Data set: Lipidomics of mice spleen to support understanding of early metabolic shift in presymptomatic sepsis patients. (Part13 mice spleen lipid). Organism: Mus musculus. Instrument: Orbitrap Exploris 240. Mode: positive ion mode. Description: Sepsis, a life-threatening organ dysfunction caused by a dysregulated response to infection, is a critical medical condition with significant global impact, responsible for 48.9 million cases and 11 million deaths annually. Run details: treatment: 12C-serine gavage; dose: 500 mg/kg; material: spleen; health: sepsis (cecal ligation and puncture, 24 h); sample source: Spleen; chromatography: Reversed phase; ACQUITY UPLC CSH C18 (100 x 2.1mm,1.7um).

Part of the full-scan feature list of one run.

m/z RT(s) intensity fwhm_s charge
506.267 54 4.7e6 3 1
433.178 54 3.9e6 3 1
660.489 55 2.9e6 5 1
616.463 55 3.4e6 5 1
572.437 56 3.6e6 5 1
528.411 57 3.8e6 5 1
484.384 58 3.5e6 5 1
440.358 59 3.3e6 5 1
568.340 60 6.3e6 4 1
718.531 60 2.7e6 5 1
396.332 60 2.5e6 5 1
674.505 61 3.4e6 5 1
790.552 61 3.4e6 4 1
630.479 62 3.9e6 5 1
544.340 63 2.2e7 4 1
746.526 63 5.2e6 4 1
526.293 63 3.6e6 3 1
702.500 63 7.5e6 3 1
586.453 63 4.5e6 5 1
542.426 64 5.0e6 5 1
520.340 65 2.4e7 3 1
297.082 65 2.4e7 3 -
223.064 65 1.7e7 3 -
389.112 65 1.3e7 3 1
299.062 65 1.1e7 3 -
658.474 65 9.0e6 4 1
371.101 65 7.7e6 3 1
298.082 65 5.6e6 3 -
434.170 65 4.9e6 4 1
411.094 65 4.7e6 4 1
427.068 65 4.1e6 3 1
299.078 65 3.1e6 3 1
281.051 65 3.1e6 3 -
225.043 65 2.9e6 4 -
300.061 65 2.2e6 3 -
614.448 65 9.7e6 3 1
498.400 65 4.7e6 5 1
443.236 65 4.2e6 3 1
502.293 66 6.0e6 4 1
570.421 66 8.6e6 3 1
454.374 66 4.2e6 5 1
526.395 68 5.5e6 3 1
424.342 68 3.8e6 4 1
410.348 68 3.4e6 5 1
530.288 68 3.7e6 3 1
482.369 69 2.8e6 3 1
282.279 74 2.4e6 3 1
400.342 80 2.4e7 4 1
522.355 80 6.2e6 4 1
496.340 81 3.3e7 5 1
556.442 82 2.4e6 4 1
309.242 82 2.2e6 6 1
426.358 84 1.2e7 4 1
512.416 84 3.3e6 4 1
529.399 85 1.7e7 5 1
463.130 86 9.3e7 4 1
371.101 86 4.9e7 4 1
297.082 86 4.4e7 4 -
223.064 86 3.5e7 4 -
445.120 86 3.4e7 4 1
508.188 86 2.8e7 4 1
480.157 86 1.9e7 4 1
299.062 86 1.7e7 4 -
485.112 86 1.1e7 5 1
501.086 86 1.0e7 5 1
298.082 86 8.1e6 4 -
355.070 86 5.7e6 4 1
299.078 86 5.6e6 4 1
281.051 86 5.2e6 4 -
225.043 86 4.7e6 4 -
224.062 86 4.3e6 4 1
522.204 86 4.0e6 5 1
225.060 86 3.4e6 5 -
300.061 86 3.3e6 4 -
301.058 86 2.4e6 3 1
604.363 86 1.6e7 4 1
531.274 86 7.8e6 4 1
202.078 86 4.4e6 5 1
548.301 86 4.0e6 4 1
468.389 86 3.8e6 4 1
256.300 87 2.8e6 3 1
424.363 88 3.3e6 3 1
452.374 90 2.4e6 4 1
382.368 110 3.7e6 4 1
428.373 112 5.0e6 5 1
524.371 115 1.3e7 5 1
454.389 117 2.3e6 5 1
298.347 120 6.4e6 5 1
355.070 120 1.8e7 4 1
575.105 120 9.0e6 5 1
559.131 120 8.0e6 5 1
299.062 120 2.9e6 5 1
297.082 120 2.8e6 4 1
375.095 120 2.7e6 4 1
554.176 121 2.5e8 5 1
371.101 121 2.2e8 5 1
537.149 121 6.2e7 4 1
582.207 121 5.2e7 4 1
519.139 121 2.2e7 4 1
223.064 121 1.0e7 5 -
596.223 121 8.3e6 5 1
445.120 121 3.2e6 5 1
315.093 121 3.0e6 4 1
568.191 121 2.8e6 4 1
202.078 122 1.0e7 3 -
482.324 122 3.1e6 5 1
225.043 122 2.8e6 5 -
518.368 123 3.9e6 4 1
574.431 123 3.7e6 4 1
546.400 123 2.4e6 3 1
284.331 124 1.1e7 4 1
714.605 128 2.3e6 2 1
686.574 130 1.4e7 6 1
353.266 130 1.2e7 3 1
745.514 130 8.7e6 4 1
685.578 130 3.3e6 6 -
515.396 131 4.7e6 3 2
415.237 131 4.5e6 6 1
713.512 131 2.7e6 4 1
707.503 131 3.3e6 6 1
691.529 132 1.2e7 7 1
690.533 132 2.8e6 6 -
371.101 135 1.4e7 5 1
440.410 135 1.0e8 4 1
445.120 175 1.8e7 5 1
628.195 176 5.4e8 5 1
371.101 176 5.2e7 5 1
223.064 176 3.6e7 5 -
656.226 176 3.2e7 5 1
611.168 176 2.7e7 5 1
593.158 176 1.4e7 5 1
649.124 176 8.5e6 6 1
355.070 176 8.3e6 5 1
389.112 176 4.2e6 5 1
224.063 176 4.2e6 6 1
241.074 176 2.7e6 5 -
202.078 176 1.7e7 5 1
670.242 176 6.2e6 6 1
633.150 176 5.1e6 5 1
225.061 176 3.7e6 5 -
684.257 176 3.3e6 4 1
203.086 176 3.2e6 5 -
225.043 176 2.6e6 5 -
367.227 181 2.4e6 4 1
747.592 182 3.1e6 3 1
443.268 189 4.0e6 6 1
763.565 189 3.2e6 5 1
381.298 189 3.6e7 3 1
742.637 189 1.6e7 5 1
747.592 189 1.1e7 5 1
801.576 189 8.6e6 4 1
739.606 189 6.4e6 3 1
557.443 189 5.7e6 3 2
741.640 189 3.4e6 5 -
769.575 189 3.0e6 3 1
359.316 189 3.0e6 4 1
341.305 189 2.6e6 4 1
746.595 189 2.6e6 5 -
736.597 189 2.4e6 3 2
614.143 192 2.8e6 4 1
445.120 194 2.4e7 3 1
522.204 194 1.9e7 3 1
554.176 196 4.3e6 4 1
519.139 196 2.8e6 3 1
468.441 197 6.2e7 4 1
371.316 200 1.5e8 3 1
393.298 200 4.0e7 4 1
259.190 200 2.2e7 3 1
444.405 200 2.0e7 4 1
416.373 200 1.9e7 5 1
763.606 200 1.3e7 3 1
409.271 200 1.0e7 4 1
430.389 200 1.0e7 5 1
241.180 200 5.1e6 3 1
388.342 200 4.2e6 3 1
202.078 200 3.0e6 4 1
371.101 207 6.2e6 4 1
478.178 207 5.0e6 3 1
723.588 207 8.0e6 4 1
362.298 207 6.4e6 4 2
630.172 208 3.3e6 4 1
658.204 208 2.3e6 3 1
546.407 214 3.7e6 4 1
538.145 214 1.9e7 3 1
521.118 214 1.5e7 3 1
723.588 218 4.8e6 4 1
362.298 218 2.7e6 4 2
504.360 221 1.1e7 3 1
532.391 222 4.2e7 4 1
459.302 222 1.3e7 4 1
476.329 222 1.3e7 4 1
518.376 222 5.3e6 3 1
481.284 222 2.8e6 3 1
540.426 223 2.5e7 4 1
223.064 224 6.2e6 4 -
707.169 224 5.3e6 4 1
702.213 225 8.9e8 4 1
730.245 225 3.8e7 4 1
202.078 225 2.0e7 4 1
445.120 225 1.4e7 4 1
758.276 225 1.4e7 4 1
667.177 225 1.4e7 4 -
723.142 225 1.1e7 5 1
685.187 225 1.0e7 4 1
668.177 225 1.0e7 4 1
371.101 225 9.9e6 4 1
315.093 225 6.4e6 4 1
355.070 225 4.7e6 4 1
203.086 225 4.6e6 4 -
297.082 225 3.2e6 4 -
429.089 225 3.2e6 4 -
359.029 225 2.4e6 4 -
716.229 225 2.3e6 4 1
463.131 225 2.3e6 5 -
744.261 226 9.5e6 5 1
299.062 226 2.8e6 4 -
593.158 226 7.2e6 5 1
628.195 227 4.1e6 5 1
572.422 231 4.3e6 6 1
338.342 235 5.1e6 4 1
340.394 236 3.1e6 4 1
667.177 247 3.8e6 5 1
596.223 249 5.9e7 4 1
519.139 249 8.8e6 4 1
624.255 249 2.6e6 3 1
503.887 251 4.0e6 5 2
762.180 261 1.0e7 6 1
726.531 261 2.5e6 4 1
552.197 268 1.5e7 5 1
371.101 268 3.0e6 5 1
801.552 271 9.4e6 5 1
822.482 271 6.0e6 5 1
829.584 271 3.7e6 5 1
751.619 273 3.5e6 5 1
376.313 273 3.4e6 5 2
612.163 274 3.4e7 4 1
554.442 276 4.4e6 5 1
552.197 283 4.6e6 4 1
741.195 285 1.0e7 5 1
797.161 285 8.2e6 6 1
818.281 285 7.7e6 6 1
776.232 286 7.2e8 5 1
832.295 286 1.7e7 5 1
203.086 286 4.4e6 4 -
781.186 286 4.1e6 5 1
202.078 287 2.2e7 4 1
355.070 287 3.8e6 5 1
777.138 287 3.4e6 5 1
371.101 287 2.9e6 5 -
299.062 287 2.8e6 5 -
804.264 287 5.8e7 5 1
790.248 287 2.5e6 5 1
726.530 288 1.8e7 5 1
670.468 288 1.5e7 5 1
698.499 288 3.3e6 5 1
751.620 292 2.5e6 5 1
762.180 296 1.8e7 5 1
568.457 301 1.2e7 5 1
790.211 318 4.8e6 5 1
762.180 318 1.5e7 5 1
854.569 323 5.6e6 6 1
670.242 325 6.7e7 5 1
698.274 325 2.6e6 5 1
762.180 333 2.8e6 5 1
831.573 343 4.1e6 14 1
780.554 345 1.0e7 8 1
686.182 345 2.4e7 5 1
830.569 345 8.1e6 14 -
730.538 345 7.2e6 8 1
742.245 345 2.4e6 5 1
912.197 351 2.9e6 7 1
626.215 353 2.3e7 6 1
762.180 358 3.0e6 6 1
756.554 359 2.0e7 12 1
788.522 365 3.3e6 7 1
806.569 366 3.7e7 7 1
702.214 366 3.1e6 6 1
815.214 369 3.6e6 6 -
850.251 370 5.0e8 6 1
878.283 370 3.6e7 6 1
202.078 370 1.1e7 6 1
871.180 370 5.3e6 6 1
816.214 370 3.6e6 5 -
355.070 370 2.5e6 6 1
906.314 370 1.5e7 6 -
907.314 370 1.4e7 6 1
892.300 370 6.7e6 7 1
817.213 370 3.3e6 5 1
626.215 376 3.2e6 6 1
702.214 378 1.4e7 7 1
730.245 378 5.6e6 7 1
685.187 378 3.9e6 6 1
595.137 378 3.1e6 6 1
723.143 378 2.3e6 6 1
782.569 381 4.5e7 7 1
726.530 381 2.8e6 7 1
754.562 381 1.2e7 7 1
698.499 381 1.2e7 6 1
836.199 381 2.6e6 6 1
723.143 393 6.7e6 7 1
702.214 394 6.7e7 7 1
730.245 394 1.6e7 7 1
595.137 394 1.2e7 7 1
707.169 394 7.9e6 7 1
744.260 394 6.6e6 8 1
667.177 394 6.1e6 7 1
685.187 394 3.7e6 7 1
759.588 396 8.6e6 5 1
832.585 396 7.8e6 11 1
764.521 396 6.2e6 10 1
570.547 396 3.2e6 5 1
794.570 396 2.7e6 9 1
816.590 397 3.6e6 7 1
882.601 397 3.5e6 7 1
744.554 398 1.6e7 7 1
756.554 398 1.1e7 7 1
790.537 398 4.1e6 6 1
369.352 398 3.4e6 11 1
730.537 398 2.4e6 9 1
766.574 400 4.8e6 7 1
371.264 400 2.8e6 4 2
202.078 402 3.3e6 15 1
722.548 402 2.6e6 5 2
415.212 402 2.5e6 3 -
703.575 403 2.6e8 6 1
725.557 404 7.9e6 6 1
828.551 406 2.9e6 8 -
740.522 408 2.3e6 9 -
806.569 409 6.2e7 14 1
706.538 413 2.6e7 9 1
738.647 419 6.4e6 8 1
832.585 422 8.8e6 11 1
836.544 423 8.8e6 8 1
792.590 425 5.7e6 9 1
858.601 426 3.0e6 9 1
732.554 430 8.4e7 17 1
744.260 431 5.6e7 7 1
772.292 431 2.5e6 7 1
536.165 433 1.0e7 7 1
887.563 436 4.2e6 7 1
627.535 436 2.5e6 7 1
904.591 437 1.9e7 7 1
202.078 438 6.0e6 9 1
754.536 438 3.5e6 18 1
858.600 438 3.5e6 9 1
782.569 439 5.5e8 7 1
764.522 439 3.2e7 7 1
804.551 440 2.4e7 8 1
820.525 440 5.4e6 8 1
768.591 443 2.3e6 9 1
748.527 444 4.2e6 8 1
760.201 450 1.2e7 7 1
705.591 450 6.6e6 8 1
908.293 450 2.7e6 7 1
852.230 452 1.2e7 7 1
790.538 452 1.1e7 10 1
830.567 452 5.3e6 9 1
880.262 452 4.7e6 7 -
881.262 452 4.3e6 7 1
808.585 453 1.1e8 10 1
700.573 454 4.5e6 7 1
812.544 454 1.6e7 9 1
722.553 454 3.5e6 7 1
780.551 456 2.5e7 9 1
796.525 456 6.2e6 9 1
758.569 457 6.3e8 9 1
202.078 457 5.9e6 9 -
790.576 457 3.7e6 8 1
776.232 459 1.6e7 7 1
741.195 460 1.1e7 6 1
804.263 460 4.7e6 8 1
838.559 460 3.8e6 7 1
700.234 469 2.2e7 7 1
788.544 471 5.1e6 8 1
834.601 472 1.8e7 8 1
784.585 473 1.4e8 9 1
806.567 473 8.4e6 7 1
740.522 473 3.2e7 8 1
720.554 476 1.5e7 10 1
792.591 481 6.7e6 10 -
202.078 483 5.9e6 8 1
793.594 483 3.2e6 11 -
945.199 483 2.9e6 8 1
924.270 484 3.3e8 8 1
952.301 484 1.8e7 8 -
953.302 484 1.7e7 8 1
980.333 484 1.2e7 8 1
966.316 484 5.4e6 8 1
850.251 484 5.3e6 8 1
766.538 487 1.6e7 12 1
909.294 489 4.6e6 10 -
753.613 489 7.0e7 9 1
911.293 489 2.3e6 9 1
752.607 490 4.7e6 9 -
894.278 490 2.8e6 9 1
775.595 490 2.5e6 9 1
852.230 491 1.1e7 8 1
908.293 491 5.3e6 10 -
810.601 492 1.6e7 9 1
818.606 492 1.2e7 9 1
